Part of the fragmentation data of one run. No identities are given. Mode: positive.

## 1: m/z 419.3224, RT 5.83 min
                mz  RelativeIntensity
           57.0710                466
           71.0867                999
           85.1025                575
          127.1498                 81
          149.0258                864
          167.0379                 56

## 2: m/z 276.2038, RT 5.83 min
                mz  RelativeIntensity
           55.0553                226
           57.0710                 95
           61.0118                341
           69.0710                183
           81.0710                152
           83.0869                240
           93.0713                185
           95.0870                143
           97.0664                103
           97.1027                177
          107.0872                178
          121.1034                128
          125.0979                 72
          163.1510                439
          181.1619                332
          183.8100                 72
          199.1732                141
          259.1766                999

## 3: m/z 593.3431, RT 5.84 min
                mz  RelativeIntensity
          136.0780                109
          164.0731                154
          180.1047                134
          211.1260                142
          212.1339                118
          225.1420                117
          269.1324                 59
          270.1397                 60
          271.1484                102
          283.1478                 57
          285.1643                398
          301.1596                 50
          343.1703                515
          344.1779                999
          345.1784                 53
          468.2556                129
          469.2649                 82
          593.3420                898

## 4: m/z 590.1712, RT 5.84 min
                mz  RelativeIntensity
           52.9443                 36
           69.9902                 43
           70.9397                 38
          125.9469                 41
          312.0782                 44
          346.1962                 54
          359.9669                 50
          399.2331                 49
          457.1104                 52
          471.1347                152
          472.1394                248
          513.5237                 54
          531.1535                395
          590.1694                999

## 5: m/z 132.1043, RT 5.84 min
                mz  RelativeIntensity
           69.0711                 76
           86.0978                999
           88.0056                226
           89.0033                138
           97.0110                118
           98.0087                 65
          115.9662                 40
          117.9612                 30
          132.1038                 37

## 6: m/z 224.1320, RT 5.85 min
                mz  RelativeIntensity
           53.0397                 24
           58.0662                140
           60.0819                106
           79.0555                232
           91.0555                169
           93.0714                737
           95.0506                 59
          103.0557                 37
          105.0461                 23
          113.9655                 56
          119.0510                 95
          121.0668                225
          141.9613                 27
          155.9772                 44
          159.9717                 38
          165.0573                410
          200.9757                 40
          224.1315                999

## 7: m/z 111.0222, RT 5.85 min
                mz  RelativeIntensity
           66.9485                 31
           70.0663                 99
           79.0002                 76
           88.0056                999
           97.0111                553

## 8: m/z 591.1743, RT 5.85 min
                mz  RelativeIntensity
          136.0780                162
          164.0733                210
          180.1045                 95
          211.1270                 76
          225.1417                 55
          269.1322                 31
          283.1473                 30
          299.1439                 68
          301.1585                 32
          343.1705                999
          466.2420                106
          467.2469                 36
          472.1387                 39
          531.1570                 28
          532.1589                 57
          591.1798                103

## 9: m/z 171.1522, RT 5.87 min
                mz  RelativeIntensity
           55.0553                233
           72.0455                992
           72.0822                 34
           83.0868                346
           89.0723                920
          100.1137                 59
          133.8445                 35
          171.1519                999

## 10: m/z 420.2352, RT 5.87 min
                mz  RelativeIntensity
           57.0711                191
           71.0866                382
           72.0900                 74
           85.1026                227
          106.0667                 46
          124.0782                 60
          130.0674                599
          149.0259                289
          150.0292                 56
          166.0889                511
          180.1043                147
          185.1770                 41
          221.1110                 53
          235.1265                 62
          280.1264                 64
          291.1748                179
          295.1149                 56
          295.1483                999

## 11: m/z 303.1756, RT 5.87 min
                mz  RelativeIntensity
           96.0826                 53
          115.0558                 40
          120.0826                 72
          121.0906                 48
          124.0777                304
          136.1141                 50
          138.0933                 53
          180.1046                999
          194.8230                 41
          266.8385                 42
          303.1744                167

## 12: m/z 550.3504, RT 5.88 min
                mz  RelativeIntensity
           79.0556                128
           81.0713                234
           93.0712                201
           95.0871                185
          107.0874                174
          109.1030                277
          119.0875                171
          133.1033                162
          145.1033                194
          147.1193                138
          159.1199                210
          171.1201                178
          185.1351                134
          255.2142                170
          363.3092                280
          381.3204                999
          399.3315                861
          417.3424                454

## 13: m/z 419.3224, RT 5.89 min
                mz  RelativeIntensity
           53.0034                 53
           57.0711                582
           71.0867                938
           79.8876                 43
           85.1026                387
          121.0308                 73
          127.1502                118
          149.0259                999
          165.1193                 54
          166.0892                100
          295.1487                238
          343.0813                 66

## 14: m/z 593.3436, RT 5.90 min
                mz  RelativeIntensity
           55.0555                 39
          136.0782                132
          164.0730                117
          180.1048                130
          211.1268                125
          212.1339                 97
          225.1416                106
          269.1334                 39
          270.1407                 56
          271.1493                 78
          283.1489                 53
          285.1645                356
          301.1591                 59
          343.1707                550
          344.1783                999
          468.2542                118
          469.2638                 88
          593.3428                868

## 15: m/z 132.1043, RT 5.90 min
                mz  RelativeIntensity
           69.0710                 76
           86.0978                999
           88.0056                310
           89.0034                160
           97.0112                118
           98.0089                 76
          115.9660                 39
          117.9617                 25

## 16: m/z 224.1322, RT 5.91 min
                mz  RelativeIntensity
           53.0396                 25
           58.0663                149
           60.0819                 84
           77.0398                 28
           79.0555                247
           91.0556                202
           93.0714                692
           95.0508                 38
          105.0464                 37
          113.9655                 47
          119.0511                 91
          121.0668                219
          141.9605                 24
          155.9772                 30
          159.9717                 44
          165.0574                347
          200.9759                 47
          224.1316                999

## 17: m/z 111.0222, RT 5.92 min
                mz  RelativeIntensity
           70.0663                 71
           88.0056                999
           97.0111                536

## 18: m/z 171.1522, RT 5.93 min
                mz  RelativeIntensity
           55.0554                238
           72.0456                999
           83.0868                305
           89.0724                915
          100.1138                 68
          171.1521                952

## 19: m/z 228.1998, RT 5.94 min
                mz  RelativeIntensity
           55.0554                311
           67.0554                490
           69.0710                151
           81.0712                500
           83.0869                383
           91.0555                106
           95.0871                999
           97.1027                179
          109.1030                508
          116.9536                115
          118.9692                195
          119.9772                283
          123.1186                 93
          133.1034                171
          163.9667                221
          175.1508                479
          193.1613                236
          228.1993                122

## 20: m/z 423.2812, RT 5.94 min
                mz  RelativeIntensity
           67.0554                121
           81.0712                177
           93.0714                287
           95.0871                275
          105.0717                217
          107.0875                212
          119.0874                110
          121.1032                107
          130.0673                435
          131.0706                150
          131.0877                100
          133.1033                123
          135.1192                109
          145.1037                138
          159.1194                117
          341.2535                168
          405.2697                999
          423.2799                176

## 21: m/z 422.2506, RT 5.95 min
                mz  RelativeIntensity
           55.0552                 25
          108.0825                134
          114.1285                 22
          126.0934                 26
          130.0673                999
          150.0937                 41
          168.1046                257
          180.1047                206
          293.1909                226

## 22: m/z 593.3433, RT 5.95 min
                mz  RelativeIntensity
           83.0869                 48
          136.0780                125
          164.0732                127
          180.1046                268
          211.1261                135
          212.1342                 99
          225.1419                 98
          269.1325                 42
          270.1405                 71
          271.1484                 91
          283.1484                 57
          285.1641                322
          303.1747                 71
          343.1704                524
          344.1779                999
          468.2566                112
          469.2651                 93
          593.3422                839

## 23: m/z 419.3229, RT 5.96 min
                mz  RelativeIntensity
           55.0078                 36
           57.0710                491
           71.0867                999
           74.9739                 42
           76.9253                 46
           85.1026                476
          114.0876                 52
          119.0510                 56
          127.1501                115
          149.0258                839
          166.0894                 61
          295.1443                 85
          383.0608                 52

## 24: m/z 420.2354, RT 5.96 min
                mz  RelativeIntensity
           57.0711                270
           71.0868                479
           72.0901                 62
           85.1026                192
          130.0674                442
          136.0776                 66
          149.0260                351
          150.0294                 70
          166.0890                537
          180.1046                130
          221.1113                 48
          235.1264                 54
          280.1259                 68
          291.1748                126
          295.1488                999
          303.1761                 87
          356.8480                 53
          420.2322                 55

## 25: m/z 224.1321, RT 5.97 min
                mz  RelativeIntensity
           58.0663                129
           60.0820                 74
           77.0397                 25
           79.0555                225
           91.0557                196
           93.0714                666
           95.0505                 63
           97.9702                 27
          105.0464                 48
          113.9659                 61
          119.0509                 77
          121.0668                232
          141.9610                 30
          155.9772                 53
          165.0574                386
          177.9591                 24
          200.9755                 44
          224.1317                999

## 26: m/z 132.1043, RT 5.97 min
                mz  RelativeIntensity
           69.0711                 46
           79.0003                 25
           86.0978                999
           88.0056                307
           89.0034                168
           97.0112                101
           98.0089                 76
          115.9661                 62
          117.9613                 22

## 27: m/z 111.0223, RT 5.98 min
                mz  RelativeIntensity
           51.0643                 29
           70.0662                110
           71.9142                 38
           79.0002                 55
           88.0057                999
           93.0718                 37
           97.0112                532
          106.0442                 39

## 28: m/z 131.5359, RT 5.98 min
                mz  RelativeIntensity
           69.0711                 57
           86.0978                999
           88.0057                287
           88.1134                 36
           89.1168                 43
           97.0112                135
          115.9660                 51

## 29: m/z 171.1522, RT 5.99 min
                mz  RelativeIntensity
           55.0554                215
           67.0233                 33
           72.0456                990
           83.0869                341
           89.0724                944
          100.1134                 67
          111.0818                 37
          142.9715                 37
          171.1520                999

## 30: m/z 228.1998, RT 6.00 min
                mz  RelativeIntensity
           55.0554                330
           67.0554                485
           69.0710                214
           81.0712                494
           83.0868                350
           93.0715                117
           95.0871                999
           97.1027                243
          109.1030                452
          119.0875                110
          119.9772                111
          133.1034                126
          147.1195                 84
          151.1508                 82
          175.1510                417
          193.1618                259
          211.1726                 91
          228.1999                126

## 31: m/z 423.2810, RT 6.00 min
                mz  RelativeIntensity
           67.0554                 91
           81.0713                230
           93.0714                183
           95.0871                246
          105.0716                235
          107.0875                191
          109.1030                100
          119.0875                163
          121.1030                 90
          130.0675                219
          133.1034                142
          135.1190                103
          145.1039                170
          147.1191                 90
          159.1194                 88
          341.2528                161
          405.2697                999
          423.2793                140

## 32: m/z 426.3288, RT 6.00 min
                mz  RelativeIntensity
           81.0712                136
           93.0715                123
           95.0871                 99
          105.0714                161
          107.0873                137
          109.1030                108
          119.0875                 95
          121.1032                 81
          131.0877                 90
          133.1034                109
          145.1037                127
          159.1195                 94
          165.0936                 94
          173.1351                 85
          199.1521                 78
          213.1665                 81
          355.2690                999
          373.2789                762

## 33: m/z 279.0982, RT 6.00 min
                mz  RelativeIntensity
           51.0138                 18
           57.0710                 53
           95.1286                 27
          124.0891                 48
          130.0485                 24
          149.0257                535
          156.0144                 32
          164.9895                 22
          173.0543                 57
          201.0496                283
          204.0471                 40
          219.0606                431
          220.1275                 26
          279.0976                999

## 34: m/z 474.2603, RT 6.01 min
                mz  RelativeIntensity
           93.0715                 90
           95.0872                 68
          105.0713                 67
          107.0873                109
          119.0876                 85
          121.1034                 85
          159.1189                102
          161.1355                 68
          171.1197                 80
          173.1356                 80
          185.1355                 84
          197.1350                 63
          199.1516                143
          305.2307                 71
          323.2411                246
          341.2524                629
          359.2635                999
          394.2989                100

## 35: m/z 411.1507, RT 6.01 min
                mz  RelativeIntensity
           63.9457                 42
           67.0555                 66
           73.8850                 46
           77.9769                 48
           98.1101                 60
          107.0509                999
          141.0570                101
          153.0572                114
          167.0372                 64
          179.0367                105
          193.0524                195
          224.2725                 53
          287.0967                166
          299.0963                174
          317.1057                 75

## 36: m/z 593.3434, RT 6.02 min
                mz  RelativeIntensity
           55.0554                 49
          124.0779                 49
          136.0782                 88
          164.0736                101
          180.1047                254
          211.1260                129
          212.1338                107
          225.1408                103
          270.1408                 57
          271.1480                 69
          283.1483                 57
          285.1646                387
          303.1767                100
          343.1708                515
          344.1781                999
          468.2578                148
          469.2647                 77
          593.3422                899

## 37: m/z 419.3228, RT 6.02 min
                mz  RelativeIntensity
           57.0710                571
           71.0867                999
           85.1025                522
          121.0303                 67
          127.1500                 55
          149.0257                995
          195.2079                 45
          209.1921                 59

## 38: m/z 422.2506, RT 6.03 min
                mz  RelativeIntensity
          108.0759                 33
          108.0823                147
          130.0673                999
          168.1041                247
          180.1052                200
          293.1901                246
          299.1444                 62
          359.3656                 29

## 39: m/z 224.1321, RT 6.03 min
                mz  RelativeIntensity
           58.0663                136
           60.0821                 93
           77.0399                 31
           79.0555                229
           91.0557                174
           93.0714                624
           95.0505                 35
          103.0558                 29
          105.0464                 31
          113.9655                 76
          119.0510                 80
          121.0667                233
          155.9770                 32
          159.9714                 41
          165.0574                357
          177.9591                 22
          200.9756                 44
          224.1316                999

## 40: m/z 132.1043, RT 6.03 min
                mz  RelativeIntensity
           69.0711                 59
           79.0003                 25
           86.0978                999
           88.0057                273
           89.0034                170
           97.0111                131
           98.0088                 63
          115.9661                 51
          117.9615                 25
          132.1040                 21

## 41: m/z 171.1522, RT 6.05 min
                mz  RelativeIntensity
           55.0553                192
           72.0456                967
           74.1077                 30
           83.0869                297
           89.0724                853
          100.1133                 39
          148.9803                 56
          169.0586                 43
          171.1521                999

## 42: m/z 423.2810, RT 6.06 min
                mz  RelativeIntensity
           67.0554                 98
           81.0711                128
           91.0558                113
           93.0714                231
           95.0868                222
          105.0717                166
          107.0872                141
          121.1029                115
          130.0670                 93
          133.1035                126
          135.1189                121
          145.1037                140
          147.1192                117
          159.1187                 81
          341.2528                155
          351.2380                 91
          405.2697                999
          423.2799                144

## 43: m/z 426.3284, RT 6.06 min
                mz  RelativeIntensity
           67.0555                 71
           93.0714                123
           95.0871                151
          105.0716                138
          107.0874                116
          119.0876                 74
          133.1034                127
          145.1035                106
          147.1196                 80
          157.1034                100
          159.1200                113
          161.1352                 80
          199.1512                 73
          213.1665                 70
          337.2605                 69
          355.2686                999
          355.3101                 80
          373.2802                547

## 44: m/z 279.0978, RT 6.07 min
                mz  RelativeIntensity
           50.9112                 17
           57.0712                 21
           57.9637                 19
           63.0269                 17
           70.8959                 22
          108.0465                 24
          133.0652                 21
          149.0258                481
          165.2054                 26
          173.0546                 70
          201.0497                257
          204.0463                 42
          216.0931                 22
          219.0603                389
          279.0979                999

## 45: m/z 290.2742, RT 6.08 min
                mz  RelativeIntensity
           52.0678                  7
           56.0507                 86
           57.0710                 78
           58.0662                 58
           60.0455                 19
           68.0503                 12
           71.0867                 37
           74.0612                 90
           85.1023                 18
           86.0615                 25
           88.0771                331
          118.0881                 60
          122.0830                 56
          123.9479                  9
          242.2515                370
          265.2837                 14
          290.2734                999

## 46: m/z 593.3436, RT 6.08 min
                mz  RelativeIntensity
          120.0829                 61
          124.0777                205
          136.0780                105
          138.0937                 55
          164.0733                 99
          180.1048                999
          211.1265                 83
          212.1341                 34
          225.1424                 47
          270.1394                 33
          271.1486                 45
          285.1640                194
          303.1751                442
          343.1701                255
          344.1780                489
          468.2564                125
          469.2632                 32
          593.3419                387

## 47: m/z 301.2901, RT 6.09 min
                mz  RelativeIntensity
           57.0711                103
           58.0662                 33
           71.0867                 33
           85.1029                 33
           95.0870                 55
          109.1034                 34
          183.1788                 23
          240.2359                999
          301.2902                215

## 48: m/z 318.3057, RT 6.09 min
                mz  RelativeIntensity
           57.0711                 85
           70.0664                161
           88.0771                191
           97.0665                 34
          102.0930                143
          196.8089                 31
          203.1935                 36
          256.2671                448
          318.3051                999

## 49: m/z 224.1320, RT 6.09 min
                mz  RelativeIntensity
           53.0396                 27
           58.0663                135
           60.0819                 92
           79.0554                222
           91.0556                183
           93.0714                645
           95.0507                 61
          103.0559                 26
          105.0462                 39
          113.9655                 68
          119.0510                 70
          121.0668                220
          141.9609                 50
          155.9767                 33
          159.9716                 38
          165.0572                394
          200.9749                 41
          224.1317                999

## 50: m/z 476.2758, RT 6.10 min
                mz  RelativeIntensity
           93.0715                 90
           95.0871                136
          105.0715                122
          107.0873                 94
          109.1030                112
          119.0871                 83
          121.1031                174
          135.1191                137
          149.1347                 91
          161.1346                 73
          175.1513                 74
          201.1670                 89
          215.1828                 66
          283.2468                 90
          307.2465                 99
          325.2573                410
          343.2684                999
          361.2790                177

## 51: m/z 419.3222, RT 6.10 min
                mz  RelativeIntensity
           57.0711                552
           71.0867                999
           85.1026                450
          121.1356                 44
          149.0258                877
          201.2169                 45
          353.0754                 58

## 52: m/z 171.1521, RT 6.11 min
                mz  RelativeIntensity
           55.0554                157
           58.9176                 21
           65.9083                 29
           66.9267                 23
           72.0456                999
           83.0869                234
           89.0724                772
           92.8682                 28
          100.1136                 37
          121.8821                 33
          171.1521                860

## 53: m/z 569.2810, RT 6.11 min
                mz  RelativeIntensity
           67.0554                 91
           70.0301                 70
           79.0556                104
           81.0712                 57
           88.0407                999
           91.0557                125
           93.0714                 84
           97.0122                 37
          105.0718                 96
          117.0719                100
          119.0879                 68
          120.0132                 48
          129.0723                 67
          131.0880                 86
          145.1035                 37
          391.1832                 55
          480.2310                142
          569.2804                172

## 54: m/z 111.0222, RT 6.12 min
                mz  RelativeIntensity
           67.0552                 30
           70.0664                 96
           79.0000                 35
           83.0617                 34
           88.0057                999
           89.0036                 61
           93.0463                 41
           97.0111                509
          107.9506                 28

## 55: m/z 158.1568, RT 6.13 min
                mz  RelativeIntensity
           55.9356                 14
           56.0505                 12
           57.0711                222
           69.0711                 11
          102.0564                 12
          102.0930                519
          112.1142                 35
          116.1088                 15
          158.1566                999

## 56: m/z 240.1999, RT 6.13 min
                mz  RelativeIntensity
           55.0555                220
           57.0345                 66
           67.0555                359
           69.0710                102
           79.0555                160
           81.0712                567
           83.0869                121
           93.0714                196
           95.0870                999
           97.1030                 90
          107.0872                160
          109.1030                263
          121.1030                273
          135.1190                 90
          177.1663                130
          187.1514                217
          223.1725                176
          240.1995                216

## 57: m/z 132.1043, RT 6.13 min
                mz  RelativeIntensity
           69.0711                 57
           79.0002                 21
           86.0978                999
           88.0057                407
           89.0034                207
           97.0112                169
           98.0089                111
          115.9659                 64
          117.9616                 25
          132.1045                 25

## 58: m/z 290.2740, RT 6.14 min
                mz  RelativeIntensity
           56.0507                 88
           57.0711                 65
           58.0664                 66
           60.0455                 24
           71.0866                 28
           74.0612                 90
           85.1026                 12
           88.0771                300
          118.0882                 54
          122.0835                 56
          242.2514                374
          272.2626                 26
          290.2735                999

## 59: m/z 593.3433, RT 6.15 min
                mz  RelativeIntensity
           96.0825                 24
          120.0829                 42
          121.0905                 32
          124.0777                206
          136.0779                 52
          136.1140                 22
          138.0935                 68
          162.0941                 21
          164.0733                 63
          180.1048                999
          211.1264                 30
          285.1645                 51
          303.1751                490
          343.1706                 99
          344.1782                139
          468.2565                 81
          593.3414                 90

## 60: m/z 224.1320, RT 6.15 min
                mz  RelativeIntensity
           58.0663                145
           60.0819                 90
           77.0397                 28
           79.0555                213
           91.0558                178
           93.0714                639
           95.0507                 34
          103.0561                 31
          105.0462                 43
          113.9655                 62
          119.0513                 81
          121.0668                244
          141.9610                 29
          155.9772                 33
          159.9716                 39
          165.0574                344
          200.9760                 29
          224.1317                999

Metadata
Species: Mus musculus
Mass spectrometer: Q Exactive
Project: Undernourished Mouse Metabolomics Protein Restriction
